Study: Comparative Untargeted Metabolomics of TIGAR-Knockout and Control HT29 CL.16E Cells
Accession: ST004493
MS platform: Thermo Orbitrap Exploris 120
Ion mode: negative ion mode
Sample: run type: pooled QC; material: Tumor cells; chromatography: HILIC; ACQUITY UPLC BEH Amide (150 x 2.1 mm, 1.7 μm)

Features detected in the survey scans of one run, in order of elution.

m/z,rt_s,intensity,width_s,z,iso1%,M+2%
105.019,190,5.4e5,4,-,-,-
132.929,190,2.9e6,6,-,-,-
182.032,190,1.2e6,1,-,-,-
329.093,191,1.1e6,2,1,16,-
533.120,191,4.8e5,13,-,-,-
135.030,191,1.1e6,5,-,-,-
139.026,191,1.0e6,2,-,-,-
597.305,191,2.4e6,2,1,31,-
182.032,191,1.7e6,2,-,-,-
267.233,191,4.5e5,13,-,-,-
661.145,191,8.9e5,29,-,-,-
747.453,191,6.4e5,2,1,43,-
117.056,192,8.9e5,4,-,-,-
115.076,192,7.2e5,18,-,-,-
228.124,192,4.9e5,6,-,-,-
96.009,192,4.6e5,11,-,-,-
136.863,192,4.5e5,6,-,-,-
89.024,192,4.4e6,2,-,-,-
91.040,192,2.8e6,6,-,-,-
87.045,192,2.2e6,2,-,-,-
146.046,192,1.5e6,2,-,-,-
171.832,192,8.6e5,3,-,-,-
409.311,192,6.8e5,24,-,-,-
97.041,192,6.4e5,5,-,-,-
116.035,192,5.9e5,2,-,-,-
132.929,192,3.3e6,2,-,-,-
227.202,192,2.1e6,28,1,19,-
171.139,192,1.2e6,26,1,17,-
571.289,192,8.3e5,2,1,35,-
577.484,192,6.0e5,19,1,40,-
594.134,192,4.4e5,16,-,-,-
253.217,193,2.7e6,31,-,-,-
401.087,193,2.2e6,34,-,-,-
280.236,193,1.5e6,25,-,-,-
85.029,193,1.0e6,9,-,-,-
597.133,193,6.8e5,21,-,-,-
250.145,193,4.8e5,15,-,-,-
249.150,193,4.3e5,18,-,-,-
132.929,193,3.5e6,1,-,-,-
269.249,193,8.5e5,20,1,25,-
